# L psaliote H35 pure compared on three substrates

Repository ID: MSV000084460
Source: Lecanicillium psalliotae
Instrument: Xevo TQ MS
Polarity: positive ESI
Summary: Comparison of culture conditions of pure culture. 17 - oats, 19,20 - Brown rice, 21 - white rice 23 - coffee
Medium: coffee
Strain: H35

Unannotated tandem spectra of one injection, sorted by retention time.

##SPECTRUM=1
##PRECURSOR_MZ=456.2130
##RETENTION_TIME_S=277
[456.2177, 100]
[269.1630, 70]
[382.2152, 44]
[428.2538, 36]
[415.1597, 29]
[416.1461, 26]
[382.7173, 26]
[439.1651, 26]
[417.1531, 22]
[377.1141, 21]
[417.1194, 19]
[414.1730, 19]
[428.2150, 19]
[429.1819, 17]
[343.1654, 17]
[325.1442, 16]
[414.1177, 16]

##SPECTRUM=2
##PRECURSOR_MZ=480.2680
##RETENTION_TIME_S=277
[366.2067, 100]
[400.1536, 50]
[453.2386, 37]
[365.2068, 36]
[463.1754, 32]
[440.1543, 32]
[464.1601, 29]
[451.1989, 28]
[462.1885, 28]
[399.1458, 25]
[367.2104, 24]
[438.1576, 24]
[442.1357, 23]
[394.1465, 22]
[462.2393, 22]
[435.2334, 22]
[260.1659, 22]
[439.1763, 22]
[464.1275, 21]
[441.1909, 21]

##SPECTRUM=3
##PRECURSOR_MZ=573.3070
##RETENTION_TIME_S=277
[460.2430, 100]
[557.2352, 47]
[558.2418, 41]
[414.2353, 38]
[556.2510, 32]
[555.2123, 31]
[461.2474, 29]
[533.2109, 26]
[556.1859, 26]
[531.2095, 26]
[462.2367, 25]
[347.1537, 24]
[544.2827, 22]
[554.1860, 22]
[557.3130, 22]
[555.1708, 20]
[534.2257, 20]
[554.2299, 20]
[476.2339, 18]
[554.2639, 18]

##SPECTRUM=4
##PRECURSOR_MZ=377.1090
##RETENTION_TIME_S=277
[221.1639, 100]
[360.1247, 66]
[153.1047, 64]
[361.1062, 64]
[266.1329, 55]
[249.1596, 52]
[337.0940, 50]
[336.1283, 47]
[361.1512, 47]
[337.1646, 46]
[337.1361, 45]
[359.1357, 44]
[338.1035, 42]
[335.1324, 40]
[335.1742, 38]
[348.1363, 36]
[362.1297, 35]
[334.1412, 34]
[295.1041, 33]
[336.1656, 32]
[254.0787, 32]

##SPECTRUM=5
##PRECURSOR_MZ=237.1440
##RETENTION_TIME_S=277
[195.0868, 100]
[194.0637, 19]
[209.0921, 16]
[222.0948, 15]
[196.0879, 13]
[212.1147, 12]
[193.0950, 11]
[223.1087, 11]
[210.0932, 10]
[210.1180, 9]
[221.0981, 8]
[223.0840, 8]
[208.0894, 8]
[207.0842, 7]
[212.0750, 7]
[181.0834, 7]
[222.1335, 6]
[181.0989, 6]
[196.0604, 6]
[198.0157, 6]
[197.0956, 6]
[195.1225, 6]

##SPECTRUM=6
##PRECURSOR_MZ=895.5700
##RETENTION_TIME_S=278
[747.4624, 100]
[748.4669, 32]
[893.5205, 7]

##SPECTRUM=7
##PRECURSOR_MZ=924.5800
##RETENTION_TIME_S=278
[892.5163, 100]
[893.5154, 53]
[894.5231, 15]
[767.3404, 11]
[768.3477, 4]
[906.5424, 3]
[745.4493, 3]

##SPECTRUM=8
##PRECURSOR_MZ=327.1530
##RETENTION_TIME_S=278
[327.1494, 100]
[285.1031, 48]
[310.1319, 21]
[312.1205, 20]
[286.1135, 20]
[310.1056, 19]
[298.1581, 18]
[311.1359, 16]
[298.1214, 16]
[285.1613, 15]
[309.1433, 15]
[313.1476, 14]
[308.1237, 14]

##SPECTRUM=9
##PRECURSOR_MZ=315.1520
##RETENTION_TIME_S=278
[271.1429, 100]
[297.1837, 53]
[145.0669, 41]
[297.1178, 23]
[272.1455, 21]
[279.1699, 17]
[296.1644, 16]
[269.1642, 16]
[255.1489, 16]
[298.1866, 16]
[133.0655, 15]
[299.1169, 14]
[300.1342, 13]
[201.1021, 13]
[288.1268, 13]
[298.1326, 13]
[289.1109, 12]
[299.1650, 12]
[146.0701, 11]

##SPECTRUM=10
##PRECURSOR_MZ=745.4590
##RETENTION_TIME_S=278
[705.2877, 100]
[727.3242, 79]
[665.2050, 66]
[728.2829, 61]
[730.2542, 61]
[603.2375, 60]
[703.4336, 56]
[704.3247, 55]
[441.1632, 55]
[727.2881, 52]
[625.7458, 50]
[357.1068, 50]
[394.1698, 50]
[621.2568, 48]
[730.3190, 48]
[743.3723, 47]
[729.3432, 46]
[706.2977, 45]
[729.2920, 45]
[704.2566, 44]
[640.2751, 42]
[301.0370, 42]

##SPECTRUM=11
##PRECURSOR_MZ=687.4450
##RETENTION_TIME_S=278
[687.4386, 100]
[615.2743, 1]
[573.2598, 1]
[672.2736, 1]
[556.2230, 1]
[391.1017, 1]
[646.2410, 1]
[661.2877, 1]
[554.2343, 1]
[658.4188, 1]
[659.3047, 1]
[670.2557, 1]
[671.3074, 1]
[648.2635, 1]
[616.2875, 1]
[658.3926, 1]
[303.1706, 1]
[672.2254, 1]
[251.1402, 1]
[646.3228, 1]
[657.3919, 1]
[658.2781, 1]

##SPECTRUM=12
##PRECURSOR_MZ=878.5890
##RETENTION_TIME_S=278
[582.2872, 100]
[582.3156, 67]
[863.2734, 67]
[765.3408, 48]
[618.7955, 46]
[836.3972, 45]
[861.3331, 45]
[382.2637, 42]
[583.2926, 39]
[688.2194, 37]
[861.3704, 37]
[731.4836, 37]
[486.1191, 35]
[835.2997, 35]
[625.8011, 31]
[862.3307, 31]
[686.3497, 31]
[494.2129, 31]
[542.2216, 30]
[529.2130, 30]
[848.3689, 30]
[595.3510, 29]

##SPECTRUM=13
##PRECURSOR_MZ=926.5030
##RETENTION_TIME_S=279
[893.5144, 100]
[894.5222, 32]
[892.5222, 22]
[926.5068, 18]
[884.5138, 16]
[768.3472, 13]
[885.5143, 12]
[908.3813, 8]
[723.3467, 7]
[751.3434, 7]
[895.5247, 7]
[579.3033, 6]
[885.5499, 6]
[581.3073, 6]
[833.3942, 6]
[908.4427, 5]
[798.3256, 5]
[572.1883, 5]
[907.5134, 5]
[301.2218, 5]
[86.1011, 5]
[338.0988, 5]

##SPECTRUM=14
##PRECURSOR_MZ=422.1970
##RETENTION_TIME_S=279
[422.1935, 100]
[394.2220, 14]
[406.2025, 13]
[405.1719, 10]
[405.1957, 10]
[297.1815, 10]
[279.1698, 10]
[405.2189, 9]
[277.1909, 8]
[393.1972, 8]
[404.1527, 8]
[405.1450, 8]
[363.1267, 8]
[406.1654, 7]
[280.1835, 7]
[381.1492, 7]
[404.2236, 7]
[393.2215, 6]
[391.1536, 6]
[382.1671, 6]
[404.1836, 6]
[406.1322, 6]

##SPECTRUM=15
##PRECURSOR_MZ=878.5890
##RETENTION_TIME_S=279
[582.2981, 100]
[583.3047, 26]
[731.4874, 15]
[862.3624, 13]
[583.2797, 11]
[580.2928, 11]
[340.2406, 10]
[565.2975, 10]
[836.2882, 9]
[211.1455, 9]
[742.4085, 9]
[120.0799, 8]
[617.2383, 8]
[333.2077, 8]
[847.3457, 8]
[860.4377, 7]
[580.3318, 7]
[876.2603, 7]
[719.3602, 7]
[835.3049, 7]
[319.0705, 7]
[340.1554, 7]

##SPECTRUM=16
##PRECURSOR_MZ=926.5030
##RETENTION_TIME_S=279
[893.5241, 100]
[893.4894, 75]
[885.5322, 63]
[892.5132, 37]
[894.5284, 33]
[884.5062, 25]
[884.5425, 24]
[172.1019, 18]
[565.2968, 17]
[612.1182, 16]
[894.4873, 15]
[594.2219, 15]
[612.1653, 15]
[908.3027, 15]
[468.2240, 15]
[177.0564, 14]
[827.2928, 14]
[436.1922, 14]
[746.4699, 13]
[529.1771, 13]
[461.1899, 13]
[562.2692, 12]

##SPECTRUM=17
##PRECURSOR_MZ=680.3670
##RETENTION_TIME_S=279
[680.3645, 100]
[533.2944, 13]
[534.2974, 3]
[535.2875, 1]

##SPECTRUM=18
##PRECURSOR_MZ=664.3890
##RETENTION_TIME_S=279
[664.3890, 100]
[517.3237, 4]
[648.2877, 1]
[620.2186, 1]
[518.3219, 1]
[648.3363, 1]
[646.3616, 1]
[620.3717, 1]
[593.2300, 1]
[554.2889, 1]
[625.2301, 1]
[182.1209, 1]
[625.2805, 1]
[620.3368, 1]
[621.3669, 1]
[633.2656, 1]

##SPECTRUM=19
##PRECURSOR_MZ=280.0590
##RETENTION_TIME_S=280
[201.0462, 100]
[237.0792, 15]
[202.0499, 15]
[263.1774, 10]
[221.1323, 8]
[238.0923, 8]
[265.0698, 7]
[264.0677, 7]
[239.0600, 6]
[239.1220, 6]
[240.0659, 6]
[255.1077, 6]
[265.1076, 5]
[235.1488, 5]

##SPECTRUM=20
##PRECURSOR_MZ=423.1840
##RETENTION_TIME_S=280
[423.1866, 100]
[405.2057, 35]
[380.2237, 30]
[279.1747, 25]
[297.1845, 20]
[383.2241, 11]
[404.1501, 10]
[385.1836, 10]
[385.2565, 9]
[383.1404, 9]
[406.2072, 8]
[310.1040, 8]
[382.1653, 8]
[384.1424, 8]
[251.1787, 8]
[385.1107, 8]
[280.1748, 7]
[385.1517, 7]
[405.1635, 7]
[380.1413, 7]
[407.1468, 7]
[383.0974, 6]

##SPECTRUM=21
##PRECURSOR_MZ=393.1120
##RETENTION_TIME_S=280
[352.1122, 100]
[277.1556, 62]
[353.1307, 27]
[353.1048, 24]
[351.1502, 22]
[377.1353, 16]
[167.1187, 15]
[348.2277, 14]
[354.1311, 14]
[353.1925, 14]
[355.1217, 13]
[353.2199, 13]
[247.1439, 12]
[322.1065, 12]
[374.1434, 11]
[349.1486, 11]
[352.1579, 10]
[375.2019, 10]
[336.1305, 10]
[376.1191, 10]
[376.1570, 10]

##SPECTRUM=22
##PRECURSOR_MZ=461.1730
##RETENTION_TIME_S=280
[422.1402, 100]
[416.2556, 72]
[423.1741, 64]
[418.1446, 64]
[419.1418, 63]
[422.1161, 61]
[420.1452, 60]
[423.1443, 59]
[421.2265, 59]
[419.1902, 57]
[423.2190, 56]
[422.1551, 53]
[444.1792, 53]
[421.1474, 49]
[445.1328, 49]
[423.0829, 47]
[420.1824, 46]
[421.1739, 43]
[436.2199, 41]
[442.1452, 40]
[419.1658, 38]
[402.1706, 38]

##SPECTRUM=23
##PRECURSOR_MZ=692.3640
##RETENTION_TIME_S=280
[692.3665, 100]
[676.2504, 13]
[651.2663, 10]
[677.3282, 9]
[674.2409, 8]
[652.3107, 8]
[677.2697, 8]
[473.2266, 7]
[674.2805, 7]
[659.2715, 7]
[501.2518, 7]
[676.1957, 6]
[651.2963, 6]
[634.2706, 6]
[397.1748, 6]
[652.2676, 6]
[385.1776, 5]
[651.3319, 5]
[653.3246, 5]
[663.3255, 5]
[536.0441, 5]
[675.4269, 5]

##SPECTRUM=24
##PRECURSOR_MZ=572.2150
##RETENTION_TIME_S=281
[555.2090, 100]
[556.2876, 78]
[235.1421, 77]
[554.2070, 75]
[570.3677, 69]
[533.1285, 62]
[531.2118, 62]
[260.1371, 53]
[553.2523, 51]
[556.1772, 49]
[532.1340, 48]
[150.8062, 47]
[557.2547, 45]
[554.3102, 44]
[443.1765, 44]
[529.1888, 43]
[555.3508, 42]
[416.1737, 42]
[531.1797, 42]
[553.1805, 41]
[458.2857, 40]
[557.2248, 40]

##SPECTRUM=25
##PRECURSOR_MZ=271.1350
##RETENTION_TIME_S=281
[167.1182, 100]
[168.1211, 12]
[138.0795, 11]
[271.1365, 8]
[105.0703, 4]
[242.1401, 4]
[83.0598, 3]

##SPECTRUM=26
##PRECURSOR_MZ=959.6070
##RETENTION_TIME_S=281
[812.4894, 100]
[813.4899, 60]
[949.9347, 50]
[485.1251, 40]
[944.4349, 38]
[941.3840, 37]
[321.1788, 37]
[497.2264, 35]
[131.0468, 35]
[812.4572, 34]
[385.1459, 32]
[542.7765, 32]
[914.4672, 32]
[788.4122, 32]
[423.2006, 30]
[909.2595, 30]
[310.2598, 29]
[540.0043, 29]
[815.7780, 29]
[552.1031, 28]
[632.2871, 28]
[377.0812, 26]

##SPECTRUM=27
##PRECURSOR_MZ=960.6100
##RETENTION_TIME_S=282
[812.4963, 100]
[86.0972, 68]
[812.4616, 53]
[580.2375, 47]
[665.2069, 45]
[546.1486, 43]
[920.3408, 42]
[363.1052, 41]
[928.4009, 40]
[513.2248, 39]
[639.2136, 38]
[897.2651, 38]
[863.3066, 37]
[275.0486, 37]
[450.2524, 36]
[945.9569, 36]
[808.2501, 36]
[582.3448, 35]
[739.0473, 35]
[807.3832, 35]
[598.2529, 34]
[227.1744, 34]

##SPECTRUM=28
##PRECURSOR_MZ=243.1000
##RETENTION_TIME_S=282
[200.1062, 100]
[163.0043, 78]
[216.0967, 78]
[205.0721, 67]
[151.0853, 65]
[186.0948, 60]
[137.0744, 56]
[201.1049, 56]
[202.0831, 55]
[224.1007, 54]
[204.0969, 53]
[212.1123, 53]
[228.0859, 53]
[173.0975, 51]
[216.0637, 48]
[214.0994, 45]
[176.0704, 45]
[204.0262, 43]
[227.1095, 41]
[188.0867, 40]

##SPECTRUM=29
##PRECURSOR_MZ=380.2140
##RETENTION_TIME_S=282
[208.2062, 100]
[356.1929, 40]
[362.1261, 20]
[361.1067, 20]
[337.1431, 19]
[338.1790, 18]
[338.1007, 18]
[365.1289, 18]
[364.1537, 17]
[363.1506, 17]
[340.1081, 17]
[153.1014, 16]
[341.2092, 15]
[363.1297, 15]
[249.1619, 15]
[363.1725, 14]
[335.1303, 14]
[362.1821, 14]

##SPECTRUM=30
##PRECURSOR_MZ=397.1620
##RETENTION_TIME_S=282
[371.2321, 100]
[355.1069, 69]
[359.1138, 61]
[356.1117, 59]
[356.1427, 57]
[357.1470, 57]
[370.1985, 51]
[379.1599, 49]
[382.1783, 47]
[355.1380, 44]
[381.1412, 43]
[380.1461, 42]
[350.1282, 42]
[255.1068, 42]
[337.1389, 41]
[368.2171, 41]
[357.1210, 38]

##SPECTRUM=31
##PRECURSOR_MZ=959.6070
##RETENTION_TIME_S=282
[602.2522, 100]
[870.3743, 87]
[942.3820, 86]
[692.3297, 86]
[760.4658, 83]
[402.0521, 81]
[404.2126, 80]
[548.1546, 76]
[714.7682, 72]
[261.1008, 69]
[941.3852, 68]
[808.8008, 67]
[902.4732, 67]
[926.3529, 67]
[422.6505, 65]
[247.1447, 62]
[932.4647, 61]
[535.2507, 60]
[541.1401, 60]
[623.2667, 60]
[466.1632, 60]
[242.1531, 59]

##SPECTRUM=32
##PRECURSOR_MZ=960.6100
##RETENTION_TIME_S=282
[960.5974, 100]
[236.1401, 67]
[918.4849, 67]
[919.4872, 61]
[855.6860, 48]
[522.1840, 43]
[825.2988, 38]
[692.3448, 37]
[851.3743, 35]
[491.1944, 34]
[139.0367, 34]
[655.2823, 33]
[462.1756, 33]
[437.1904, 32]
[837.7928, 31]
[811.8043, 31]
[571.2330, 31]
[685.2877, 31]
[247.1794, 31]
[760.3726, 30]
[740.1044, 30]
[549.1559, 30]

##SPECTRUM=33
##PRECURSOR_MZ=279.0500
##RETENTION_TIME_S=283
[201.0459, 100]
[202.0479, 16]
[252.1036, 8]

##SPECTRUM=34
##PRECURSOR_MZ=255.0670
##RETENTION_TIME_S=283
[173.0709, 100]
[197.0692, 71]
[213.1007, 63]
[255.0633, 37]
[212.0914, 31]
[239.0999, 27]
[198.0860, 22]
[240.1008, 20]
[240.0736, 18]
[226.0856, 18]
[214.0914, 18]
[239.0838, 17]
[174.0760, 17]
[228.0950, 15]
[214.0646, 14]
[238.0879, 14]
[211.0780, 14]
[228.1125, 12]
[237.1004, 12]

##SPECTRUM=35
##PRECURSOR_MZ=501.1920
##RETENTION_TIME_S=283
[483.1988, 100]
[484.1862, 98]
[484.2172, 93]
[203.0698, 89]
[389.2065, 85]
[485.1760, 83]
[486.2201, 66]
[485.2039, 62]
[474.1948, 58]
[384.1862, 56]
[485.2319, 55]
[482.2200, 55]
[320.0914, 50]
[351.1435, 49]
[459.1807, 46]
[351.1237, 45]
[486.2576, 45]
[455.2088, 44]
[457.1651, 43]
[305.1056, 43]
[341.2077, 42]
[461.2566, 42]

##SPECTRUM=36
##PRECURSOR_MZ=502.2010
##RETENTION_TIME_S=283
[502.1938, 100]
[389.2109, 27]
[487.2237, 26]
[486.1867, 16]
[484.2615, 15]
[485.2155, 14]
[203.0650, 14]
[485.1836, 14]
[461.1673, 13]
[483.2396, 13]
[485.2831, 11]
[458.1504, 11]
[343.2089, 10]
[320.0896, 10]
[457.2122, 10]
[484.2064, 10]
[484.1812, 10]
[483.2094, 10]
[422.1380, 9]
[174.0552, 9]
[485.2510, 9]
[311.1325, 9]

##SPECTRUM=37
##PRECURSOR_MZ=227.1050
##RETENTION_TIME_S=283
[200.1075, 100]
[184.0732, 71]
[212.1106, 66]
[212.0972, 64]
[188.0644, 63]
[199.0849, 62]
[136.0978, 51]
[211.0675, 49]
[201.0976, 48]
[172.0805, 48]
[203.0597, 46]
[147.0946, 45]
[202.0794, 43]
[211.0841, 38]
[144.0860, 37]
[187.1287, 36]
[187.0372, 36]
[149.1120, 36]
[176.0637, 36]
[153.0704, 35]
[183.0898, 35]
[188.0323, 33]

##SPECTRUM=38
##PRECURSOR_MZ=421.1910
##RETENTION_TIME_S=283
[392.1411, 100]
[380.2156, 61]
[364.1440, 50]
[404.1393, 46]
[341.0422, 42]
[405.1738, 38]
[403.1692, 37]
[406.1591, 33]
[263.1769, 30]
[402.1613, 29]
[339.0954, 29]
[404.1790, 29]
[381.0637, 29]
[279.1739, 29]
[383.1242, 27]
[379.1229, 26]
[340.0551, 25]
[378.1302, 25]

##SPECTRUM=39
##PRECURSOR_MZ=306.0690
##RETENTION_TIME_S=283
[278.1158, 100]
[240.1015, 74]
[279.1094, 56]
[291.0649, 48]
[290.1152, 46]
[247.0878, 40]
[262.1231, 39]
[291.1156, 35]
[264.0817, 34]
[281.1203, 33]
[266.1142, 31]
[278.1607, 30]
[225.0986, 30]
[167.0591, 30]
[263.0953, 30]
[292.1502, 29]
[268.1376, 28]
[292.1227, 28]
[264.1682, 28]
[279.1431, 28]
[226.0842, 26]
[267.0968, 26]

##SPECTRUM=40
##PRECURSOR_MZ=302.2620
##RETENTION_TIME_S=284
[284.2985, 100]
[264.1810, 88]
[261.1392, 57]
[264.1611, 56]
[286.0829, 51]
[234.1177, 46]
[284.1232, 41]
[172.8608, 40]
[284.0869, 39]
[261.0861, 39]
[286.1381, 39]
[284.1516, 36]
[288.1012, 36]
[273.1281, 36]
[276.1118, 36]
[261.1087, 35]

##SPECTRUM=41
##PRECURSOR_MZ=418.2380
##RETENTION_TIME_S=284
[260.1649, 100]
[377.1427, 47]
[376.1643, 45]
[402.1765, 43]
[400.1529, 42]
[246.1494, 42]
[403.1645, 38]
[401.1455, 34]
[377.1047, 30]
[402.1353, 29]
[359.2308, 25]
[372.1565, 24]
[372.1402, 23]
[350.1459, 23]
[338.0427, 22]
[335.0328, 22]
[340.0847, 22]

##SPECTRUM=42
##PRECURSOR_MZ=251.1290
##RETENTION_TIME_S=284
[209.1278, 100]
[183.1130, 81]
[208.1175, 51]
[235.0876, 49]
[223.1119, 47]
[236.0903, 44]
[225.1054, 41]
[237.0967, 40]
[235.1454, 37]
[236.1119, 34]
[226.0972, 34]
[197.1308, 34]
[193.0955, 32]
[179.0874, 32]
[210.0926, 31]
[233.0742, 31]
[195.1195, 30]
[236.0703, 28]
[236.1492, 28]
[209.0932, 27]
[225.0825, 27]
[235.1149, 25]

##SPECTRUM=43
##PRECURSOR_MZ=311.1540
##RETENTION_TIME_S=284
[285.1624, 100]
[293.1268, 92]
[294.1080, 89]
[279.1743, 72]
[282.1194, 66]
[286.1481, 61]
[283.2102, 56]
[270.0678, 55]
[272.1291, 50]
[269.1533, 50]
[267.0942, 48]
[296.1050, 46]
[294.1382, 46]
[283.1463, 45]
[294.1551, 44]
[295.1367, 43]
[296.0894, 41]

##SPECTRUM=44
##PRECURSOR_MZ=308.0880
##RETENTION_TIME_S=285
[308.0910, 100]
[265.1747, 16]
[292.0942, 11]
[194.1171, 10]
[265.0928, 10]
[290.1192, 8]
[270.1456, 8]
[267.1001, 8]
[279.1093, 7]
[280.1062, 7]
[266.1103, 7]
[293.1238, 7]
[265.1945, 7]
[265.0754, 7]
[291.0624, 6]
[289.1280, 6]
[253.1604, 6]
[241.0883, 6]
[263.2126, 6]
[247.1245, 6]
[228.0662, 5]
[293.1919, 5]

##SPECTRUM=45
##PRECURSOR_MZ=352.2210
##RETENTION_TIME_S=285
[214.1605, 100]
[352.2248, 98]
[308.1249, 82]
[271.1420, 82]
[313.1582, 76]
[338.1318, 74]
[335.1412, 72]
[311.1486, 69]
[324.1648, 63]
[296.1307, 55]
[242.1188, 53]
[310.1463, 51]
[308.1623, 51]
[334.1343, 49]
[96.0458, 49]

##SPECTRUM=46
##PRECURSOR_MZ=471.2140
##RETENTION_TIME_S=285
[249.1952, 100]
[453.2189, 67]
[442.2761, 30]
[425.2221, 26]
[454.2363, 25]
[277.1906, 24]
[442.2480, 23]
[455.1586, 22]
[430.1584, 22]
[250.1985, 21]
[164.1061, 20]
[426.2373, 20]
[431.1625, 19]
[341.2111, 19]
[454.1654, 16]
[452.1760, 16]
[428.1976, 15]
[443.2706, 15]

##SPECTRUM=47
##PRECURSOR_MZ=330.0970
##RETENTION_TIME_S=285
[285.1961, 100]
[167.1179, 63]
[285.1593, 49]
[297.1645, 45]
[313.1742, 26]
[247.0767, 25]
[288.0831, 24]
[313.1191, 23]
[286.2032, 22]
[261.0761, 22]
[286.1477, 21]
[314.1459, 21]
[292.0771, 21]
[292.1281, 20]
[304.1338, 20]
[292.1064, 18]
[274.0993, 18]
[246.8617, 18]
[119.0808, 18]

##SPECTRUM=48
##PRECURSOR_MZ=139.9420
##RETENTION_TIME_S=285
[115.0529, 100]
[98.9615, 77]
[128.0627, 66]
[100.9589, 32]
[97.9582, 26]
[98.0122, 23]
[127.0512, 22]
[99.0084, 20]
[104.0638, 10]
[116.0643, 4]
[118.0150, 4]
[99.9580, 3]
[101.0399, 3]
[97.9004, 3]

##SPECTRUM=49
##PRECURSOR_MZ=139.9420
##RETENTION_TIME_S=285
[115.0548, 100]
[98.9608, 96]
[100.9591, 53]
[128.0571, 36]
[128.0681, 25]
[98.9693, 23]
[80.9435, 15]
[120.0189, 14]
[70.0418, 12]
[102.0075, 11]
[111.0754, 10]
[89.0377, 9]
[96.9667, 9]
[116.0561, 8]
[101.0411, 7]
[55.9333, 7]
[113.0397, 5]
[101.9586, 5]
[112.8934, 4]
[117.9697, 4]

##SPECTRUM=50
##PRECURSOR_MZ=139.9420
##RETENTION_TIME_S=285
[98.9641, 100]
[115.0543, 28]
[100.9588, 27]
[113.0399, 25]
[102.0109, 24]
[99.0062, 20]
[116.0518, 17]
[112.0619, 12]
[99.0146, 11]
[111.0937, 11]
[122.0430, 10]
[128.0651, 8]
[89.0406, 7]
[121.9742, 7]
[80.9426, 7]
[116.9732, 5]
[127.0540, 5]

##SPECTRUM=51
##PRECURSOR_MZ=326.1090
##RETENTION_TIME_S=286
[280.1449, 100]
[281.1479, 20]
[167.0605, 11]
[195.0552, 7]
[213.0663, 3]

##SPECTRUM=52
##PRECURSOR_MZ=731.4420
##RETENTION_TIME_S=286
[618.3492, 100]
[619.3596, 29]
[715.3051, 29]
[572.3427, 26]
[437.2735, 22]
[714.3019, 21]
[702.2397, 18]
[713.2683, 17]
[384.1785, 16]
[571.1285, 15]
[702.3111, 14]
[573.3399, 13]
[309.1809, 13]
[564.1408, 13]
[497.1926, 13]

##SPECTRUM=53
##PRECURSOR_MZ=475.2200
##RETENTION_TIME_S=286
[457.2419, 100]
[460.1745, 95]
[457.1870, 79]
[257.0827, 77]
[459.1814, 64]
[460.2643, 59]
[457.1493, 58]
[432.1778, 57]
[400.2911, 53]
[458.1611, 50]
[458.2076, 49]
[401.2867, 48]
[459.2640, 48]
[180.1371, 43]
[433.2289, 40]
[431.1534, 38]
[456.1759, 38]

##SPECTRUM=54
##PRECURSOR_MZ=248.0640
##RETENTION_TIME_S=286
[220.0840, 100]
[181.1345, 92]
[201.0448, 83]
[223.1441, 72]
[232.0843, 66]
[220.1103, 62]
[205.0543, 61]
[206.0551, 58]
[179.0884, 54]
[206.1090, 52]
[230.0908, 49]
[224.1131, 49]
[234.0962, 47]
[235.1032, 46]
[205.0780, 41]
[206.0844, 40]
[208.1282, 39]
[193.0949, 38]
[230.1134, 37]
[183.1147, 37]

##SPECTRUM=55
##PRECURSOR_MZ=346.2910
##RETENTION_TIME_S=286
[221.1652, 100]
[277.1495, 22]
[222.1662, 15]
[303.1063, 13]
[319.1365, 13]
[308.1274, 10]
[233.1290, 10]
[302.2150, 10]
[306.1691, 9]
[318.1109, 9]
[294.1242, 9]
[327.1498, 8]
[307.1268, 8]
[330.1131, 8]
[319.1949, 7]
[305.1572, 7]
[307.0478, 7]
[330.2144, 7]
[279.0982, 7]
[332.1223, 7]

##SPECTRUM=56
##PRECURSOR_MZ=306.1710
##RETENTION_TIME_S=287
[281.0894, 100]
[227.0386, 96]
[267.1012, 96]
[266.0888, 92]
[280.0874, 90]
[280.1287, 87]
[278.1155, 85]
[263.0924, 84]
[290.0863, 80]
[291.0908, 80]
[290.1159, 80]
[260.1104, 79]
[281.1169, 79]
[263.1138, 75]
[265.1142, 75]
[293.1061, 72]
[291.1147, 70]
[290.1388, 70]
[227.0721, 69]
[291.0616, 67]
[264.1663, 64]
[280.1448, 63]

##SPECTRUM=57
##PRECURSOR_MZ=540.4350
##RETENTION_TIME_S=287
[522.1948, 100]
[524.2175, 88]
[428.2670, 80]
[501.1751, 76]
[498.1835, 74]
[522.2300, 71]
[511.2109, 68]
[525.2321, 65]
[227.0852, 59]
[499.3129, 59]
[382.2786, 57]
[458.1557, 56]
[523.1826, 56]
[513.1810, 56]

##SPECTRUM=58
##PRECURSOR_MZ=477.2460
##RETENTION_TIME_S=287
[477.2443, 100]
[462.1871, 29]
[453.2273, 29]
[460.1851, 26]
[435.1794, 22]
[448.2039, 20]
[453.2509, 20]
[459.1703, 19]
[461.1606, 18]
[434.1813, 16]
[398.1448, 16]
[438.2016, 16]
[439.1158, 15]
[422.1630, 15]
[459.2434, 14]
[435.2047, 14]
[213.0904, 14]
[279.1426, 14]
[459.1975, 14]

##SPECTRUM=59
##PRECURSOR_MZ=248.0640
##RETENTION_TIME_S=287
[206.1052, 100]
[223.1187, 98]
[248.0632, 95]
[230.0888, 80]
[191.0780, 77]
[209.0853, 73]
[222.0983, 64]
[206.0683, 59]
[181.0956, 57]
[208.1150, 56]
[232.0858, 54]
[223.1009, 52]
[211.0833, 50]
[221.1048, 47]
[167.8619, 46]
[215.0487, 45]
[223.1411, 44]
[221.0917, 43]
[207.1165, 42]
[178.0846, 40]
[202.0494, 40]
[205.1300, 39]

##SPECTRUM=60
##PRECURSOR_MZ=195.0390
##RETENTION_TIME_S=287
[138.0666, 100]
[110.0701, 8]
[113.9636, 8]
[139.0694, 8]
[115.9653, 3]
[170.0973, 3]

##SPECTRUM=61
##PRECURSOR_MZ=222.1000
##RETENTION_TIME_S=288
[204.1366, 100]
[97.9696, 92]
[195.0851, 42]
[197.0917, 31]
[180.1039, 26]
[147.0647, 22]
[186.0917, 20]
[141.9572, 18]
[113.9648, 18]
[181.0627, 16]
[141.9655, 16]
[208.0812, 15]
[197.0606, 14]
[180.0851, 14]
[183.0424, 14]
[142.9093, 12]
[181.0888, 11]
[194.0923, 10]
[209.0717, 10]
[207.0872, 10]
[193.0945, 9]
[166.0840, 9]

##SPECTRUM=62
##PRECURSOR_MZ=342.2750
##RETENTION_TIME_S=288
[152.1433, 100]
[301.0804, 90]
[276.1265, 62]
[326.1312, 61]
[325.1393, 55]
[260.1297, 51]
[323.1364, 48]
[327.1815, 47]
[325.1885, 43]
[286.1219, 42]
[300.1619, 39]
[325.1664, 38]
[326.0845, 38]
[299.1049, 37]

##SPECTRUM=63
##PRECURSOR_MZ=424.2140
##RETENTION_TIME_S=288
[274.1531, 100]
[396.2561, 85]
[385.1971, 70]
[384.1595, 61]
[379.1795, 48]
[318.1190, 47]
[378.2342, 46]
[407.1782, 46]
[395.2309, 44]
[343.1148, 41]
[366.2375, 41]
